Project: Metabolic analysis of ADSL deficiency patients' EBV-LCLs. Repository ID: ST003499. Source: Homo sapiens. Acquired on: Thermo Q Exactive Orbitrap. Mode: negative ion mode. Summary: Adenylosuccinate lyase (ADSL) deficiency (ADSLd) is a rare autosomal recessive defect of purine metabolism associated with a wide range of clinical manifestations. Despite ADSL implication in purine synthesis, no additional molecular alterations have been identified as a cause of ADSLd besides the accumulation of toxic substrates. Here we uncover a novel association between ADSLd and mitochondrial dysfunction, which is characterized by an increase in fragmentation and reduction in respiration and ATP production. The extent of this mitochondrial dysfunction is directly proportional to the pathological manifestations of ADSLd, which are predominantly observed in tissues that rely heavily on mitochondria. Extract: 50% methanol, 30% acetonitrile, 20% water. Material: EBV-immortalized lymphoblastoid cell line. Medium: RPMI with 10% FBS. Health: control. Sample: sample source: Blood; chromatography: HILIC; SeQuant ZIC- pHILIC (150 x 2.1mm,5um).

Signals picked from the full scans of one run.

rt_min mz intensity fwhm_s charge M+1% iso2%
11.04 474.147 8.1e6 15 1 18 -
11.04 88.040 2.0e6 14 1 4 -
11.04 154.012 2.0e6 11 1 6 -
11.04 102.056 1.3e6 35 - - -
11.04 143.108 1.2e6 19 - - -
11.04 115.004 1.0e6 10 - - -
11.06 174.041 1.7e7 9 1 7 1
11.08 96.970 9.1e6 6 - - -
11.08 154.027 1.0e6 15 - - -
11.08 152.012 9.8e5 6 - - -
11.15 244.059 1.7e7 12 1 6 1
11.15 182.059 7.9e6 14 1 5 -
11.15 91.022 1.9e6 50 - - -
11.15 115.077 1.9e6 63 - - -
11.15 122.985 1.3e6 14 - - -
11.15 228.064 1.2e6 12 1 5 -
11.15 78.959 1.0e6 11 - - -
11.15 138.020 9.9e5 293 - - -
11.17 524.176 1.2e6 14 1 20 -
11.23 93.035 3.6e6 12 - - -
11.23 101.061 2.5e6 12 - - -
11.23 387.115 8.6e5 22 1 14 5
11.25 94.981 9.1e6 9 - - -
11.25 101.024 2.9e6 20 1 5 -
11.25 221.067 1.2e6 22 1 9 -
11.25 113.025 8.7e5 14 1 7 -
11.27 161.046 1.8e7 22 1 6 1
11.27 243.049 2.1e6 21 - - -
11.27 115.077 1.7e6 6 - - -
11.27 73.030 8.5e5 24 - - -
11.29 341.109 1.6e7 20 1 13 3
11.29 683.227 2.1e6 14 1 31 9
11.29 143.035 1.9e6 22 1 7 -
11.31 89.025 1.8e6 34 - - -
11.33 300.049 1.8e6 10 1 9 -
11.36 404.105 4.6e6 18 1 14 -
11.38 93.035 3.4e6 9 - - -
11.38 166.015 2.3e6 9 1 7 -
11.38 122.025 1.2e6 11 1 6 -
11.38 114.056 8.3e5 21 1 7 -
11.40 94.981 1.0e7 9 - - -
11.40 101.061 2.5e6 44 - - -
11.44 89.025 1.3e6 11 - - -
11.46 90.971 9.1e5 48 - - -
11.48 117.019 9.6e6 10 1 4 1
11.50 94.981 1.1e7 15 - - -
11.54 323.029 1.2e6 13 1 11 -
11.56 147.030 1.0e7 10 1 5 1
11.56 129.019 1.3e6 10 1 6 -
11.63 359.120 2.0e6 10 1 14 3
11.63 161.046 1.5e6 11 - - -
11.65 179.056 3.5e7 14 1 7 1
11.65 102.056 1.1e6 20 - - -
11.65 215.033 9.3e5 13 1 7 28
11.67 145.014 1.6e7 9 1 5 1
11.67 101.024 4.7e6 10 1 5 -
11.69 606.075 2.0e7 9 1 19 5
11.69 302.534 2.6e6 10 2 20 -
11.69 628.057 2.1e6 11 1 20 5
11.69 96.970 1.5e6 15 - - -
11.69 89.025 1.2e6 22 - - -
11.69 90.971 9.2e5 11 - - -
11.71 210.029 1.4e6 9 - - -
11.82 94.981 1.1e7 11 - - -
11.84 172.958 5.3e6 14 - - -
11.90 94.981 1.1e7 14 - - -
11.90 194.906 2.9e6 13 - - -
11.90 100.986 2.5e6 62 - - -
11.90 347.040 2.2e6 10 1 11 -
11.90 116.929 1.2e6 30 - - -
11.90 90.971 1.0e6 17 - - -
11.95 96.970 2.7e6 4 - - -
11.97 140.012 6.1e6 11 1 2 1
11.97 333.060 2.1e6 8 1 11 -
11.99 115.004 1.8e6 5 - - -
11.99 191.020 1.6e6 6 1 5 -
11.99 134.018 1.4e6 5 - - -
12.03 196.895 8.2e6 5 - - -
12.05 93.035 3.4e6 38 - - -
12.05 115.077 1.7e6 20 - - -
12.07 100.986 1.7e6 19 - - -
12.11 96.970 1.6e8 8 - - -
12.11 133.014 1.4e8 11 1 5 1
12.11 115.004 1.1e7 10 1 4 1
12.11 89.025 1.8e6 22 - - -
12.11 102.056 9.5e5 50 - - -
12.14 426.023 8.7e6 18 1 11 -
12.14 230.991 1.9e6 13 - - -
12.14 524.000 1.1e6 14 - - -
12.16 118.952 1.3e6 13 - - -
12.18 314.906 2.6e6 33 - - -
12.18 84.009 1.3e6 33 - - -
12.18 96.966 1.1e6 11 - - -
12.22 96.970 1.8e8 9 1 0 1
12.22 134.018 3.9e6 6 - - -
12.22 259.022 1.1e6 10 - - -
12.24 194.946 8.5e7 30 - - -
12.24 176.936 3.4e7 29 - - -
12.24 292.924 2.0e7 32 1 1 3
12.24 78.959 1.4e7 8 - - -
